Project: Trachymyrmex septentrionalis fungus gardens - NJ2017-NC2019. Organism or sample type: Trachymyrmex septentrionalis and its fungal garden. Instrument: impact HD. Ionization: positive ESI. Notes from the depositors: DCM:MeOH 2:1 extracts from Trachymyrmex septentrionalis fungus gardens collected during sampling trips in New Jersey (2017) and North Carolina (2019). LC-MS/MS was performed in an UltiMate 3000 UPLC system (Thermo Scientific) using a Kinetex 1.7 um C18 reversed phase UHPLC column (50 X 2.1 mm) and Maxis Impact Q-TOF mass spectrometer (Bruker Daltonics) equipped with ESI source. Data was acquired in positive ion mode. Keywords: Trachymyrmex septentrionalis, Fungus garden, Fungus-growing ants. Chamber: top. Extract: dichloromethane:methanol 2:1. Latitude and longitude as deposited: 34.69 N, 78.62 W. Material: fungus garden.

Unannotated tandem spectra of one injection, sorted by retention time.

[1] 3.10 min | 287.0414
strong (>30%): 287.0414
medium (5-30%): 152.9922 164.9947
weak (<5%): 110.9431 120.9969 136.9973 147.0194 174.9926 183.0075 213.0354 231.0459 241.0322 257.0275 258.0365

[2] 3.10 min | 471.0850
strong (>30%): 308.0159 309.0226 471.0840
medium (5-30%): 185.0207 287.0394 310.0247 361.0152 379.0221
weak (<5%): 145.0754 324.9914 325.0243 468.3051 469.2010 469.2466

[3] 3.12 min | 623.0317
strong (>30%): 477.9846 540.0032 558.0151 623.0312
medium (5-30%): 289.9296 331.9438 351.9498 393.9630 413.9702 415.9661 455.9813 457.9786 475.9892 541.0061

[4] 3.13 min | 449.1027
strong (>30%): 287.0413
medium (5-30%): 288.0443 303.0361

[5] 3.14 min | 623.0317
strong (>30%): 477.9851 540.0037 623.0321
medium (5-30%): 289.9311 331.9421 351.9501 393.9629 413.9700 415.9655 455.9819 457.9766 475.9882 541.0059 558.0157

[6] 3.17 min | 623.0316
strong (>30%): 477.9848 540.0039 558.0151 623.0314
medium (5-30%): 289.9294 331.9425 351.9499 393.9628 413.9692 415.9657 455.9827 457.9792 475.9893 541.0052

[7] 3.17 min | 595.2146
strong (>30%): 398.1259 595.2134
medium (5-30%): 368.1181 380.1144 399.1307
weak (<5%): 190.0342 349.0996 367.1046 400.1403 411.1308 563.1879 565.2039 593.2241 593.3101

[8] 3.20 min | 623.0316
strong (>30%): 477.9843 540.0036 558.0150 623.0317
medium (5-30%): 289.9295 331.9428 351.9491 393.9634 413.9696 415.9653 455.9828 457.9763 475.9893 541.0060

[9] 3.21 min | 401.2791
strong (>30%): 401.2807
medium (5-30%): 115.9304 119.0555 125.0328 159.0919 399.1988 399.2308 399.2666
weak (<5%): 107.0537 133.0365 145.0745 161.0349 233.0275

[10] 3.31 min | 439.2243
strong (>30%): 439.2241
medium (5-30%): 369.1781
weak (<5%): 119.0543 167.0450 169.0235 186.0247 203.0304 259.1533 273.0825 277.1620 370.1844 437.1748 437.2089 437.2462

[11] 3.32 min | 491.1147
strong (>30%): 287.0419
medium (5-30%): 116.0404 137.0273 159.0903 171.0944 173.0723 181.0791 233.1470 245.1291 288.0461 325.1655 331.0692 393.2053
weak (<5%): 157.0768

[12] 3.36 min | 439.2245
strong (>30%): 439.2236
medium (5-30%): 203.0323 259.1512 369.1809 437.2104
weak (<5%): 147.0529 167.0460 169.0248 186.0310 260.1537 277.1642 370.1845 371.1889 419.2021

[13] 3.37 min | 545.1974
strong (>30%): 365.1120 545.1970
medium (5-30%): 219.0442 366.1165 543.3195

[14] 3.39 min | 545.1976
strong (>30%): 365.1113 545.1970
medium (5-30%): 137.0341 219.0423 366.1162 542.3028 543.2470 543.2913 543.3247
weak (<5%): 95.0129 133.0710 184.0528 410.1859 542.2651

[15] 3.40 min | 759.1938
strong (>30%): 213.0707 287.0409 288.0443
medium (5-30%): 127.0085 147.0175
weak (<5%): 119.0175 145.0223 243.0310 289.0510 325.0904 515.1897

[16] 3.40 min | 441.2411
strong (>30%): 441.2408
medium (5-30%): 203.0338 439.2257
weak (<5%): 123.0495 140.0388 151.0483 173.0708 219.0840 223.0378 223.1265 246.0880 253.0826 422.2633 438.2248

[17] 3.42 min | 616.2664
strong (>30%): 204.0815 454.2284 540.0059
medium (5-30%): 147.0175 163.0140 167.0482 292.1882 308.1832 393.9589 455.2318 455.9838 475.9899 477.9832 558.0170

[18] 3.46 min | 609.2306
strong (>30%): 412.1397 609.2308
medium (5-30%): 167.0437 382.1299 397.1125 413.1421
weak (<5%): 147.0165 268.0964 303.0312 309.1892 367.1044 394.1412 398.1297 414.1524

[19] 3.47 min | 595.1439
strong (>30%): 147.0176 287.0407
medium (5-30%): 119.0185 148.0210 288.0441 291.0722

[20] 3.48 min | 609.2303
strong (>30%): 412.1420 609.2309
medium (5-30%): 147.0201 159.0151 167.0467 189.0341 217.0633 287.0409 397.1193 398.1217 413.1473 414.1561 415.1577 607.3049

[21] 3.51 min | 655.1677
strong (>30%): 147.0175 347.0659
medium (5-30%): 148.0212 348.0692
weak (<5%): 119.0190

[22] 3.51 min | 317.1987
strong (>30%): 147.0179
medium (5-30%): 107.0540 119.0186 121.0715 131.0571 145.0746 147.0905 149.0687 187.0906 195.0941 210.1313 271.1950 315.1838 317.1967

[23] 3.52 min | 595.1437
strong (>30%): 147.0175 287.0416
medium (5-30%): 119.0187 148.0212 288.0451

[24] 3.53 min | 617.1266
strong (>30%): 331.0686 477.9845 540.0038 558.0151 617.1263
medium (5-30%): 147.0178 308.0165 309.0238 331.9427 393.9621 413.9699 415.9640 455.9819 475.9897

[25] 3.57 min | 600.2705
strong (>30%): 147.0171 184.0508 204.0810 292.1880 438.2312 439.2396
medium (5-30%): 148.0195 167.0461 191.0471 205.0851 293.1902 359.1336 420.2237 454.2242

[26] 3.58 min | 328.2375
strong (>30%): 130.0948 166.0981 184.1107
medium (5-30%): 93.0349 95.0521 121.0710 125.0650 131.0971 138.0999 140.1158 185.1129 194.1335 202.1215 212.1437

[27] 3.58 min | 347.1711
strong (>30%): 201.0703 271.1284 283.1302 301.1432
medium (5-30%): 145.0734 159.0560 161.0361 173.0462 213.0715 227.0898 243.1326 255.1335 283.1512 329.1373

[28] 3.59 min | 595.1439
strong (>30%): 147.0178 287.0417
medium (5-30%): 119.0185 148.0216 184.0486 593.2699 593.3207
weak (<5%): 127.0094 288.0429 592.3147 592.3500

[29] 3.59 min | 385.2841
strong (>30%): 383.2675 385.2815
medium (5-30%): 81.0330 95.0526 107.0530 133.0709 147.0151 163.0876 173.0699 193.1012 233.1151 241.1358 255.1558 347.1693

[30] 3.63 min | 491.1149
strong (>30%): 345.0504
medium (5-30%): 313.0226 314.0289 330.0266 346.0532

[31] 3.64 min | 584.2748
strong (>30%): 147.0175 184.0511 204.0819 292.1888 438.2337
medium (5-30%): 205.0841 275.1604 293.1940 420.2213 421.2184 439.2349 440.2379
weak (<5%): 148.0196 218.0995

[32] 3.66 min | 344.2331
strong (>30%): 114.0965 146.0922
medium (5-30%): 93.0350 97.0674 111.0489 129.0858 137.0327 137.0678 154.0960 183.1017 184.1112 201.1147 218.1207 284.2082

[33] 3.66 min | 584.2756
strong (>30%): 147.0167 184.0511 204.0822 292.1876 420.2218 438.2322
medium (5-30%): 205.0864 218.0981 275.1598 293.1916 421.2158 439.2375 440.2346 558.0091

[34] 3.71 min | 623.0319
strong (>30%): 477.9850 540.0043 623.0318
medium (5-30%): 289.9304 331.9423 351.9505 393.9636 413.9692 415.9645 455.9826 457.9764 475.9891 541.0062 558.0157

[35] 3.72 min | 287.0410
strong (>30%): 287.0411
medium (5-30%): 152.9927 164.9951 213.0374
weak (<5%): 110.9765 120.9989 129.0403 132.9986 157.0400 183.0078 185.0381 231.0459 241.0329 258.0354

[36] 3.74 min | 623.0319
strong (>30%): 477.9850 540.0037 558.0156 623.0317
medium (5-30%): 269.9215 289.9309 331.9431 351.9511 393.9636 413.9702 415.9661 455.9823 475.9893 541.0061

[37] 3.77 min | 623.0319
strong (>30%): 477.9844 540.0039 558.0149 623.0319
medium (5-30%): 289.9288 331.9432 351.9512 393.9626 413.9693 415.9668 455.9820 457.9792 475.9887 541.0057

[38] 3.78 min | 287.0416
strong (>30%): 287.0415
medium (5-30%): 120.9988 152.9917 213.0323 228.0689 229.1145 241.0785 242.0892
weak (<5%): 105.0373 147.0905 164.9931 212.0864 229.0790 258.0374

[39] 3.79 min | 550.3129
strong (>30%): 184.0508
medium (5-30%): 104.0743 185.0525 532.3031 550.3199

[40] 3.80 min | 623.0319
strong (>30%): 477.9854 540.0034 623.0314
medium (5-30%): 289.9309 331.9420 351.9494 393.9637 413.9700 415.9658 455.9839 457.9775 475.9891 541.0069 558.0143

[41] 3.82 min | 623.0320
strong (>30%): 477.9847 540.0038 623.0312
medium (5-30%): 269.9230 289.9294 331.9413 351.9496 393.9627 413.9701 415.9662 455.9818 475.9893 541.0054 558.0142

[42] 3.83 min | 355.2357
strong (>30%): 355.2340
medium (5-30%): 95.0526 163.0908 353.1848 353.2168
weak (<5%): 71.0097 144.0616 146.0817 165.0644

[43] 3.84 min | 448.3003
strong (>30%): 448.3009
medium (5-30%): 145.0745 329.1581
weak (<5%): 107.0538 123.0868 159.0912 227.1261 229.1036 245.0990 261.1328 285.1669 361.1869 386.2628 446.2133

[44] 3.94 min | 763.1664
strong (>30%): 147.0173 477.1111
medium (5-30%): 148.0215 169.0019 478.1138 763.1663
weak (<5%): 479.1157

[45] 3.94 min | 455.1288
strong (>30%): 147.0172
medium (5-30%): 119.0177 135.0888 145.0737 148.0195 157.0734 285.1703 452.3121 453.3136
weak (<5%): 107.0532 119.0571 121.0712 125.0659 183.0936

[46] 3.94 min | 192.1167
strong (>30%): 91.0195 119.0192
medium (5-30%): 109.0339 120.0219 192.1170
weak (<5%): 64.9995 72.0052 92.0229 107.0173

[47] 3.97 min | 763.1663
strong (>30%): 147.0174 477.1116
medium (5-30%): 148.0217 313.0518 478.1162 479.1179 763.1707
weak (<5%): 169.0025

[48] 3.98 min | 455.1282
strong (>30%): 147.0177 452.3092 453.3144
medium (5-30%): 95.0505 119.0201 121.0717 145.0737 147.0905 148.0208 159.0900 161.1045 173.1066 175.0882 423.1708

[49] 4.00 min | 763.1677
strong (>30%): 147.0175 477.1105 763.1689
medium (5-30%): 478.1146
weak (<5%): 148.0201 313.0551 479.1213

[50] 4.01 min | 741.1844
strong (>30%): 147.0176
medium (5-30%): 119.0188 148.0210 287.0409

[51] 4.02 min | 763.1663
strong (>30%): 147.0175 471.3411 477.1114 763.1683
medium (5-30%): 313.0547 472.3471 478.1144 479.1173
weak (<5%): 148.0215

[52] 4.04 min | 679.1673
strong (>30%): 147.0174
medium (5-30%): 148.0202 287.0405

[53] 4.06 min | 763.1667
strong (>30%): 477.1104 763.1658
medium (5-30%): 147.0179 313.0575 471.3433 472.3452 478.1127
weak (<5%): 169.0025 184.0522 239.0522 287.0391 308.0174 309.0246 479.1218

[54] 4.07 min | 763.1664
strong (>30%): 477.1110 763.1663
medium (5-30%): 147.0173 148.0215 308.0176 313.0576 471.3434 478.1157
weak (<5%): 184.0500 239.0511 287.0470 309.0207 459.0988 472.3463

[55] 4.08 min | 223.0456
strong (>30%): 190.9797 207.0117 208.9908
medium (5-30%): 79.0169 83.0124 118.9684 137.0329 150.9969 169.0107 191.9787 198.9705 208.0120 209.9938 214.9651

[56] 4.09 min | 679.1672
strong (>30%): 147.0178
medium (5-30%): 119.0199 148.0211 287.0409

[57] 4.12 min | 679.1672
strong (>30%): 147.0174
medium (5-30%): 119.0192 148.0203 287.0415

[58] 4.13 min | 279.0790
strong (>30%): 201.0255 219.0375 279.0806
medium (5-30%): 173.0278 202.0293 220.0425
weak (<5%): 131.0561 154.0513

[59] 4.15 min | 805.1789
strong (>30%): 147.0177 519.1226
medium (5-30%): 148.0209 169.0031 229.0283 313.0579 355.0695 373.0795 459.0998 520.1262 521.1314 805.1794
weak (<5%): 119.0188

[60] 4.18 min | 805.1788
strong (>30%): 147.0179 519.1238
medium (5-30%): 148.0213 169.0018 459.0993 520.1259 521.1284 805.1778
weak (<5%): 355.0704

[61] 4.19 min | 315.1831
strong (>30%): 147.0538
medium (5-30%): 93.0350 95.0519 105.0398 131.0556 145.0747 148.0575 149.0698 169.0782 195.0969 197.1091 211.1287 213.1061 315.1821

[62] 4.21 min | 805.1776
strong (>30%): 147.0174 519.1230
medium (5-30%): 169.0031 520.1250 521.1314 805.1771
weak (<5%): 148.0214 459.1002

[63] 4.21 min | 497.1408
strong (>30%): 147.0171
medium (5-30%): 109.0690 119.0194 147.0904 148.0196 162.0280 190.0262 335.2458 494.3263 495.3029
weak (<5%): 265.1237

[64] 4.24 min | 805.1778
strong (>30%): 147.0173 519.1237
medium (5-30%): 148.0203 169.0015 520.1277 521.1309 805.1787
weak (<5%): 355.0693 373.0827

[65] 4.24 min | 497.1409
strong (>30%): 147.0177 494.3224
medium (5-30%): 95.0501 119.0192 135.0874 148.0216 149.0674 159.0926 173.1095 190.0289 435.2780 439.2725 481.2891 495.3085

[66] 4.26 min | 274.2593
strong (>30%): 274.2592
medium (5-30%): 88.0401 106.0537 256.2483
weak (<5%): 70.0261 93.0350 102.0587 105.0374 119.0541 133.0734 212.2187 227.1234 230.2314 257.2483

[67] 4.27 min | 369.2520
strong (>30%): 367.2373 369.2513
medium (5-30%): 119.0538 145.0760 157.0749 210.1194 269.1732
weak (<5%): 165.0693 219.1185 353.2297 367.1505

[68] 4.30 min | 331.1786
strong (>30%): 121.0343 131.0207 133.0733 163.0509 331.1795
medium (5-30%): 91.0193 109.0690 117.0395 121.0708 131.0564 159.0906 185.1098 199.1270 227.1242

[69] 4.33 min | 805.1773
strong (>30%): 355.0706 805.1769
medium (5-30%): 147.0172 184.0523 191.0104 295.0469 308.0149 356.0710 357.1956 459.1024 460.1015 471.3432 519.1218 641.1263

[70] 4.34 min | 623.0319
strong (>30%): 540.0040 623.0315
medium (5-30%): 289.9294 331.9427 351.9500 393.9634 413.9706 415.9652 455.9821 457.9781 475.9884 477.9851 541.0074 558.0150

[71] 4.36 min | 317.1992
strong (>30%): 149.0699
medium (5-30%): 105.0374 109.0700 121.0718 131.0567 147.0547 147.0898 150.0728 163.0878 189.1060 195.0806 201.1425 253.1793 271.1898

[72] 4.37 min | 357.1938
strong (>30%): 357.1941
medium (5-30%): 155.0597 197.1118 211.1278 253.1775 254.1821 299.1868
weak (<5%): 121.0722 133.0708 145.0761 149.0710 156.0637 159.0928 167.0648

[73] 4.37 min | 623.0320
strong (>30%): 477.9857 540.0038 623.0321
medium (5-30%): 289.9303 331.9435 351.9514 393.9628 413.9704 415.9669 455.9812 457.9794 475.9892 541.0061 558.0152

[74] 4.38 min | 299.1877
strong (>30%): 145.0744 299.1878
medium (5-30%): 131.0568 146.0776 147.0892 169.0779 197.1112 284.1629
weak (<5%): 105.0377 121.0716 130.0484 211.1291

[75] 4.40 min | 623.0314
strong (>30%): 477.9850 540.0043 623.0319
medium (5-30%): 289.9292 331.9446 351.9515 393.9630 413.9711 415.9665 455.9824 457.9775 475.9891 541.0075 558.0146

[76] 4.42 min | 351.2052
strong (>30%): 207.0797
medium (5-30%): 81.0351 107.0541 119.0561 121.0717 133.0730 145.0734 159.0905 171.0937 173.1089 205.0986 208.0813 222.1012 351.2048

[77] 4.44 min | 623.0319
strong (>30%): 477.9850 540.0040 623.0319
medium (5-30%): 331.9446 351.9507 393.9618 413.9709 415.9656 455.9821 475.9891 541.0059 558.0169
weak (<5%): 289.9291 457.9781

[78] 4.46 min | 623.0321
strong (>30%): 477.9844 540.0034 623.0314
medium (5-30%): 331.9426 351.9496 393.9636 413.9706 415.9664 455.9834 457.9776 475.9888 541.0089 558.0158
weak (<5%): 289.9298

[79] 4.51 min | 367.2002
strong (>30%): 207.0786
medium (5-30%): 97.0319 121.0714 131.0550 137.0705 145.0743 155.0625 170.0906 185.1106 208.0851 221.0936 224.1115 333.1897 365.2189

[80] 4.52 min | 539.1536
strong (>30%): 147.0173 184.0514 537.2857
medium (5-30%): 93.0368 104.0751 107.0541 109.0692 119.0187 148.0214 159.0913 496.3055 523.3108 536.3443 537.3367

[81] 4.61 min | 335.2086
strong (>30%): 173.1101 335.2081
medium (5-30%): 93.0341 119.0552 121.0698 131.0592 133.0732 147.0907 159.0925 171.0937 175.1249 187.1250 197.1122 271.1923

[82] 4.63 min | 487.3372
strong (>30%): 485.3219 487.3348
medium (5-30%): 121.0713 133.0706 145.0736 147.0903 161.1083 175.1236 187.1253 189.1418 215.1242 451.3181 467.3157 484.3136

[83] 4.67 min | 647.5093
strong (>30%): 279.2168 297.2284 335.2076
medium (5-30%): 95.0518 109.0696 123.0867 161.1083 163.0132 261.2065 280.2208 318.2893 336.2089 337.2239 644.2747

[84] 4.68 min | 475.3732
strong (>30%): 475.3729
medium (5-30%): 121.0701 135.0879 145.0744 147.0893 149.1074 153.0656 161.1082 173.1072 185.1106 187.1267 243.1560 335.2495 473.3219

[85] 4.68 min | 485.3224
strong (>30%): 485.3222
medium (5-30%): 121.0711 133.0734 135.0888 161.1068 173.1092 449.2982 451.3136 467.3101 468.3125
weak (<5%): 109.0689 162.0291 175.1250 190.0273

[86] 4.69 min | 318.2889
strong (>30%): 282.2655
medium (5-30%): 81.0327 93.0344 131.0562 135.0869 145.0745 161.1067 252.2556 254.2683 264.2540 270.2647 283.2701 300.2750 318.2890

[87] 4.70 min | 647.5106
strong (>30%): 279.2174
medium (5-30%): 95.0513 109.0688 135.0867 147.0902 161.1093 163.0144 243.1937 261.2054 262.2090 280.2209 297.2304 318.2908 335.2088

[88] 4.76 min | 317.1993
strong (>30%): 123.0869 133.0732 149.0704 155.0599 197.1105 211.1282
medium (5-30%): 131.0564 145.0743 159.0924 163.0867 183.0947 201.1437 253.1773 271.1894

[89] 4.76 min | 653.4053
strong (>30%): 163.0150 653.4064
medium (5-30%): 95.0522 147.0901 161.1062 201.1423 217.1403 243.1571 337.2272 351.2455 455.3449 473.3561 651.3996
weak (<5%): 107.0533

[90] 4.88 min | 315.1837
strong (>30%): 187.0898
medium (5-30%): 131.0571 145.0387 147.0543 157.0392 171.0565 188.0930 199.0909 209.1129 213.1079 227.1247 315.1846
weak (<5%): 173.0731 269.1751

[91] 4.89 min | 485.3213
strong (>30%): 311.2452 451.3130 483.3342 485.3218
medium (5-30%): 109.0701 133.0723 147.0886 159.0933 173.1101 187.1251 189.1429 233.1349 467.3128 469.3208
